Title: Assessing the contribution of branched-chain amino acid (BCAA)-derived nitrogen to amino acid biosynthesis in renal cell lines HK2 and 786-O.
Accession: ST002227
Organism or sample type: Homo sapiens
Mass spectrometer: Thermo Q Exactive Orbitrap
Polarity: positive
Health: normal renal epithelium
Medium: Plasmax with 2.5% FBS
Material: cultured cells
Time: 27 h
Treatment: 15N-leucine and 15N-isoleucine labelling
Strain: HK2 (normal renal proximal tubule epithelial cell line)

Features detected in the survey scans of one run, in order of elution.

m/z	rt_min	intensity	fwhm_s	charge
98.984	0.20	5.8e5	11	-
98.984	0.46	5.8e5	17	-
98.984	0.74	6.4e5	23	-
145.985	0.74	4.1e5	88	-
103.955	0.89	2.9e5	83	-
237.910	1.15	2.3e5	81	-
98.984	1.18	5.9e5	21	-
233.914	1.26	1.1e6	100	-
235.912	1.26	9.5e5	86	-
216.066	1.33	6.7e5	6	-
250.050	1.33	6.6e5	5	-
193.094	1.33	2.7e5	7	-
342.201	1.33	2.3e5	6	-
275.103	1.33	1.9e5	5	-
212.105	1.33	1.6e5	9	-
212.126	1.33	1.1e5	8	-
315.157	1.33	1.0e5	7	-
385.272	1.35	5.1e5	8	-
311.257	1.35	1.6e5	5	-
212.084	1.35	1.5e5	30	-
232.040	1.35	1.0e5	8	-
627.533	1.37	4.2e5	5	-
475.296	1.37	3.5e5	8	-
356.261	1.37	1.5e5	5	-
629.548	1.37	1.2e5	5	-
603.532	1.39	4.4e5	8	1
734.492	1.39	3.9e5	11	1
625.517	1.39	3.4e5	5	-
577.517	1.39	3.1e5	6	-
575.501	1.39	2.5e5	6	-
722.509	1.41	8.9e5	12	1
674.460	1.41	8.8e5	8	1
81.392	1.41	8.5e5	5	-
680.477	1.41	7.9e5	9	1
728.554	1.41	7.7e5	12	1
610.182	1.41	7.0e5	9	1
663.450	1.41	5.6e5	8	1
703.211	1.41	4.1e5	8	3
684.200	1.41	3.9e5	8	1
429.371	1.41	3.5e5	21	-
674.506	1.41	3.2e5	6	-
450.340	1.41	3.0e5	12	-
391.364	1.41	2.7e5	8	-
714.501	1.41	2.6e5	10	-
299.257	1.41	2.3e5	12	-
538.517	1.41	2.1e5	5	-
460.292	1.41	1.6e5	5	-
371.100	1.43	9.7e5	9	1
628.192	1.43	9.1e5	8	-
167.033	1.43	9.0e5	12	-
740.518	1.43	8.7e5	9	1
690.504	1.43	8.6e5	10	1
422.325	1.43	7.7e5	18	1
629.192	1.43	6.2e5	8	-
702.210	1.43	6.0e5	8	3
700.525	1.43	5.9e5	9	1
449.336	1.43	5.7e5	15	-
429.238	1.43	4.7e5	6	-
630.191	1.43	4.4e5	8	-
745.009	1.43	3.8e5	6	-
704.210	1.43	3.6e5	8	-
667.441	1.43	3.6e5	9	2
594.375	1.43	3.5e5	12	-
618.397	1.43	3.3e5	12	-
528.335	1.43	3.3e5	6	-
738.502	1.43	2.9e5	9	1
727.461	1.43	2.8e5	8	-
683.433	1.43	2.7e5	5	-
616.389	1.43	2.7e5	9	-
706.451	1.43	2.7e5	6	-
534.354	1.43	2.5e5	6	-
688.489	1.43	2.5e5	8	-
556.439	1.43	2.4e5	8	-
419.314	1.43	2.0e5	6	-
464.372	1.43	1.9e5	8	-
82.727	1.43	1.4e5	5	-
392.184	1.45	1.1e6	10	1
653.425	1.45	1.0e6	8	2
463.129	1.45	1.0e6	9	1
741.475	1.45	9.6e5	9	2
631.412	1.45	9.2e5	9	2
121.028	1.45	7.5e5	12	-
700.570	1.45	7.4e5	13	-
113.132	1.45	6.5e5	14	-
526.429	1.45	6.2e5	13	-
261.148	1.45	6.1e5	9	-
452.320	1.45	5.8e5	10	-
733.481	1.45	4.9e5	9	2
445.118	1.45	4.8e5	9	-
565.372	1.45	4.8e5	6	-
406.137	1.45	4.8e5	9	-
570.455	1.45	4.7e5	12	-
436.340	1.45	4.2e5	15	-
512.341	1.45	4.1e5	8	-
660.414	1.45	3.9e5	9	-
375.158	1.45	3.9e5	12	-
711.466	1.45	3.9e5	9	-
638.401	1.45	3.7e5	8	2
490.329	1.45	3.6e5	8	-
726.455	1.45	3.4e5	6	2
704.439	1.45	3.3e5	9	-
97.820	1.45	3.2e5	12	-
480.351	1.45	3.1e5	5	-
543.359	1.45	3.0e5	6	-
490.387	1.45	3.0e5	19	-
614.481	1.45	2.9e5	8	-
510.362	1.45	2.8e5	5	-
588.382	1.45	2.7e5	6	-
584.398	1.45	2.7e5	6	-
702.498	1.45	2.6e5	8	-
425.376	1.45	2.6e5	9	-
628.425	1.45	2.5e5	9	-
579.369	1.45	2.2e5	8	-
722.995	1.45	2.1e5	8	-
411.170	1.45	2.0e5	8	-
738.538	1.45	1.9e5	9	-
697.451	1.47	1.1e6	8	2
297.081	1.47	8.4e5	10	-
408.294	1.47	7.9e5	10	1
698.464	1.47	7.1e5	8	1
609.399	1.47	7.0e5	8	2
364.268	1.47	6.7e5	12	-
369.124	1.47	6.6e5	13	-
81.506	1.47	6.6e5	10	-
378.320	1.47	6.5e5	10	-
742.490	1.47	6.5e5	9	1
728.518	1.47	6.0e5	14	1
81.504	1.47	5.6e5	10	-
422.346	1.47	5.5e5	9	-
526.393	1.47	5.5e5	9	-
422.309	1.47	5.2e5	10	-
587.385	1.47	5.1e5	13	2
378.283	1.47	4.9e5	9	-
692.554	1.47	4.5e5	10	-
654.439	1.47	4.3e5	9	1
468.315	1.47	4.2e5	9	-
124.999	1.47	3.9e5	12	-
645.429	1.47	3.9e5	9	2
726.498	1.47	3.9e5	13	-
570.419	1.47	3.8e5	9	-
466.337	1.47	3.6e5	6	-
572.361	1.47	3.6e5	6	-
682.428	1.47	3.5e5	8	-
617.395	1.47	3.3e5	8	-
460.187	1.47	3.3e5	15	-
610.414	1.47	3.3e5	8	-
510.398	1.47	3.2e5	6	-
689.453	1.47	3.1e5	8	2
661.421	1.47	3.1e5	8	2
81.170	1.47	2.7e5	8	-
559.031	1.47	2.6e5	6	-
658.471	1.47	2.4e5	5	-
703.468	1.47	2.4e5	8	-
658.506	1.47	2.2e5	8	-
183.137	1.47	2.1e5	9	-
717.483	1.47	1.7e5	5	-
438.341	1.49	1.1e6	10	1
227.200	1.49	1.1e6	12	-
742.570	1.49	1.1e6	12	1
223.063	1.49	8.1e5	12	-
184.073	1.49	8.0e5	13	-
482.367	1.49	7.8e5	10	1
482.403	1.49	6.2e5	14	-
692.520	1.49	5.8e5	13	1
333.262	1.49	5.4e5	10	-
690.539	1.49	4.4e5	12	1
466.372	1.49	3.8e5	9	-
512.414	1.49	3.5e5	17	-
468.388	1.49	3.2e5	17	-
614.445	1.49	2.9e5	6	-
357.147	1.49	2.7e5	15	-
253.085	1.49	2.7e5	13	-
246.151	1.49	2.6e5	7	-
81.169	1.49	2.3e5	8	-
410.309	1.49	2.2e5	7	-
669.420	1.49	2.0e5	9	-
377.288	1.49	2.0e5	5	-
714.539	1.49	1.9e5	10	-
341.152	1.52	5.5e5	15	-
678.468	1.52	5.5e5	12	-
417.334	1.52	5.0e5	17	-
272.185	1.52	4.6e5	9	-
380.336	1.52	4.1e5	15	-
380.190	1.52	3.6e5	10	-
418.140	1.52	3.6e5	7	-
319.175	1.52	3.4e5	5	-
679.396	1.52	3.3e5	7	-
711.968	1.52	3.3e5	9	-
277.179	1.52	3.2e5	10	-
431.351	1.52	3.0e5	16	-
78.174	1.52	2.9e5	8	-
576.340	1.52	2.8e5	8	-
554.326	1.52	2.7e5	7	-
332.118	1.52	2.6e5	5	-
465.284	1.52	2.6e5	9	-
731.602	1.52	2.5e5	7	-
386.150	1.52	2.5e5	7	-
78.173	1.52	2.4e5	8	-
306.262	1.52	2.4e5	7	-
237.090	1.52	2.4e5	9	-
